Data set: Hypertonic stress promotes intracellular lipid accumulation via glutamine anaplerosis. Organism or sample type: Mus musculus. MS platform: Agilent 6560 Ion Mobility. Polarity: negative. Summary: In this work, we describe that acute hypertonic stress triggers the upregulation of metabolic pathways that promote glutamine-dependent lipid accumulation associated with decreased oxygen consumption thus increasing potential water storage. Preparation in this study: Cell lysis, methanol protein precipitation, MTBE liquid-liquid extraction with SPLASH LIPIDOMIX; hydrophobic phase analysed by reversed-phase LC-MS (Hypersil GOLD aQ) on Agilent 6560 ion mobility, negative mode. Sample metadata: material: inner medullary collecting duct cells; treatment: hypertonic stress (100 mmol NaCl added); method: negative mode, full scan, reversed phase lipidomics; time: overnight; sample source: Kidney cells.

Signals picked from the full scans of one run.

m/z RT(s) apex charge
299.1493 1293 7.9e3 -
219.0034 1294 1.1e4 -
297.0013 1295 1.3e4 -
431.0127 1295 1.6e4 -
271.0045 1295 1.1e4 -
235.0001 1296 9.6e3 -
387.0152 1297 1.6e4 -
251.0020 1297 1.2e4 -
270.9986 1297 1.1e4 -
321.0078 1298 1.5e4 -
242.9876 1298 1.4e4 -
369.0342 1298 1.0e4 -
631.0296 1299 1.3e4 -
336.9984 1301 1.5e4 -
467.0166 1301 1.5e4 -
419.0144 1301 1.4e4 -
264.9911 1301 1.3e4 -
242.9917 1301 1.3e4 -
649.0332 1304 1.2e4 -
218.9880 1304 1.1e4 -
243.1234 1305 7.5e3 -
267.0047 1307 1.1e4 -
214.9982 1307 8.1e3 -
369.0036 1308 1.8e4 -
299.0007 1308 1.5e4 -
242.9904 1308 1.5e4 -
337.0271 1308 1.3e4 -
369.0340 1308 1.0e4 -
244.9957 1309 1.4e4 -
254.9882 1309 1.3e4 -
261.0000 1309 9.5e3 -
283.0038 1311 1.4e4 -
337.0078 1312 1.4e4 -
271.0048 1312 1.0e4 -
257.1386 1313 8.0e3 -
1193.0798 1313 7.6e3 -
176.9981 1314 1.2e4 -
111.0450 1314 9.5e3 -
981.0630 1315 1.1e4 -
313.2378 1315 8.7e3 -
170.9878 1315 7.5e3 -
238.9948 1316 7.7e3 -
1171.0806 1317 7.6e3 -
166.9937 1318 8.0e3 -
205.0065 1319 8.3e3 -
1231.0827 1319 7.6e3 -
253.0089 1320 8.3e3 -
651.0343 1321 1.5e4 -
305.0060 1322 1.3e4 -
260.9970 1322 1.0e4 -
1173.0809 1322 8.1e3 -
276.9961 1325 1.7e4 -
645.0322 1325 1.4e4 -
292.9995 1325 1.2e4 -
265.0088 1326 1.0e4 -
267.0001 1327 1.1e4 -
243.0046 1327 8.4e3 -
279.0018 1328 1.0e4 -
421.1880 1329 1.8e4 -
325.1851 1329 1.6e4 -
250.9943 1329 1.1e4 -
251.0096 1329 8.9e3 -
222.9986 1330 9.5e3 -
335.0077 1331 1.2e4 -
233.0040 1331 9.8e3 -
232.9850 1331 9.3e3 -
199.0005 1331 8.4e3 -
337.0272 1332 1.2e4 -
263.0026 1332 1.2e4 -
451.0188 1333 1.4e4 -
257.1386 1334 8.3e3 -
266.9979 1335 1.0e4 -
232.9992 1336 9.6e3 -
509.0227 1337 1.4e4 -
271.0047 1339 1.1e4 -
251.0016 1339 1.1e4 -
257.1752 1340 8.2e3 -
242.9911 1342 1.4e4 -
583.0253 1342 1.3e4 -
304.9969 1342 1.2e4 -
305.0206 1342 1.1e4 -
369.0332 1342 1.1e4 -
271.0171 1345 8.4e3 -
254.9876 1346 1.4e4 -
283.0033 1346 1.3e4 -
267.0049 1346 1.0e4 -
355.0138 1347 1.9e4 -
242.9880 1347 1.5e4 -
243.1233 1347 8.5e3 -
205.0059 1347 8.4e3 -
357.0040 1348 1.7e4 -
583.0296 1348 1.3e4 -
178.9945 1348 8.0e3 -
232.9850 1348 7.5e3 -
335.0054 1349 1.4e4 -
170.9875 1349 7.7e3 -
507.0219 1350 1.2e4 -
589.0346 1350 1.1e4 -
255.0046 1350 1.1e4 -
261.0005 1350 1.1e4 -
263.0029 1351 9.9e3 -
253.0087 1351 7.7e3 -
357.1900 1352 8.2e3 -
431.2278 1352 8.2e3 -
409.0123 1353 1.1e4 -
263.0097 1353 1.1e4 -
233.0041 1353 9.0e3 -
202.9949 1353 7.7e3 -
489.2712 1353 7.5e3 -
192.9909 1355 1.5e4 -
295.0035 1356 1.0e4 -
369.0341 1356 9.8e3 -
127.0398 1356 8.2e3 -
215.1283 1356 8.1e3 -
206.9884 1357 7.7e3 -
201.1128 1359 1.1e4 -
283.0045 1359 1.0e4 -
305.0089 1360 1.0e4 -
315.0093 1360 9.7e3 -
250.9943 1361 8.4e3 -
596.5260 1363 1.7e4 1
804.5729 1363 8.5e3 -
373.1861 1365 8.7e3 -
257.1387 1367 9.5e3 -
254.9931 1367 9.4e3 -
315.1443 1367 7.8e3 -
817.5787 1368 1.5e4 -
802.5601 1369 1.7e4 -
345.1553 1369 8.3e3 -
838.5585 1369 7.6e3 -
337.0111 1369 7.5e3 -
842.5908 1370 2.4e4 1
814.5594 1370 1.9e4 1
870.6219 1370 1.8e4 1
667.5129 1370 1.2e4 -
840.5746 1370 1.0e4 1
774.5479 1370 9.6e3 1
317.1599 1370 8.9e3 -
403.1966 1371 7.7e3 -
803.5636 1372 9.5e3 -
245.1027 1373 8.3e3 -
215.0922 1374 1.5e4 -
100.9333 1374 1.0e4 -
259.1183 1375 1.6e4 -
231.0874 1379 2.3e4 -
596.5259 1381 1.5e4 1
145.0504 1381 1.4e4 -
146.9650 1392 1.1e4 -
304.9135 1402 7.7e3 -
184.9498 1407 1.0e4 -
136.9833 1411 1.2e4 -
206.9722 1414 1.5e4 1
180.9885 1641 1.1e4 -
244.9910 1646 7.9e3 -
180.9856 1649 9.1e3 -
276.9942 1662 1.1e4 -
323.0123 1668 1.3e4 -
204.9901 1671 1.3e4 -
201.1128 1672 1.0e4 1
421.1866 1673 2.0e4 1
269.0016 1674 7.5e3 -
244.9993 1678 1.0e4 -
230.9881 1681 1.1e4 -
319.0037 1681 7.6e3 -
319.0000 1694 7.7e3 -
257.0021 1695 8.5e3 -
369.0015 1702 8.7e3 -
268.9988 1703 9.0e3 -
276.9932 1704 8.2e3 -
274.9975 1704 7.9e3 -
413.0096 1706 8.1e3 1
326.9981 1707 1.1e4 -
266.9874 1707 8.7e3 -
215.1287 1708 1.4e4 -
280.9990 1708 9.0e3 -
254.9873 1714 9.5e3 -
305.0009 1714 8.8e3 -
387.0203 1716 9.9e3 -
262.9934 1716 8.8e3 -
286.9976 1720 1.0e4 -
274.9959 1720 9.9e3 -
336.9988 1722 7.6e3 -
313.0034 1724 8.0e3 -
435.0146 1724 7.8e3 -
363.0086 1724 7.5e3 -
321.0084 1726 9.7e3 -
479.0243 1726 7.7e3 -
483.0087 1728 8.5e3 -
365.0140 1729 8.3e3 -
381.0104 1731 7.8e3 -
305.0040 1732 9.5e3 -
345.0056 1733 8.8e3 -
295.0005 1735 8.7e3 -
337.0044 1735 7.8e3 -
343.0032 1736 8.5e3 -
276.9959 1738 9.4e3 -
280.9954 1739 1.0e4 -
483.0180 1739 1.0e4 -
333.0092 1740 8.0e3 -
254.9872 1740 7.7e3 -
229.1441 1741 1.4e4 -
298.9988 1743 9.3e3 -
292.9945 1743 8.2e3 -
283.0007 1744 8.8e3 -
439.0109 1746 7.7e3 -
349.0074 1746 7.6e3 -
345.0043 1747 9.8e3 -
336.9992 1747 9.7e3 -
264.9927 1747 8.9e3 -
367.0083 1747 8.8e3 -
451.0343 1747 8.3e3 -
445.0148 1748 8.9e3 1
459.0185 1748 7.7e3 1
451.0069 1750 1.1e4 -
276.9959 1752 8.3e3 -
387.0074 1754 7.6e3 -
304.9951 1755 9.3e3 -
431.0135 1759 9.9e3 -
419.0103 1759 9.4e3 -
365.0095 1759 8.6e3 -
561.0294 1761 1.0e4 1
495.0150 1761 9.0e3 -
327.0000 1761 8.1e3 -
469.0213 1762 1.2e4 -
477.0198 1762 8.5e3 -
276.9942 1763 1.0e4 -
543.0282 1768 8.4e3 -
243.1599 1773 2.0e4 -
304.9984 1775 7.7e3 -
409.0040 1779 9.7e3 -
467.0148 1788 1.1e4 -
511.2342 1790 8.3e3 -
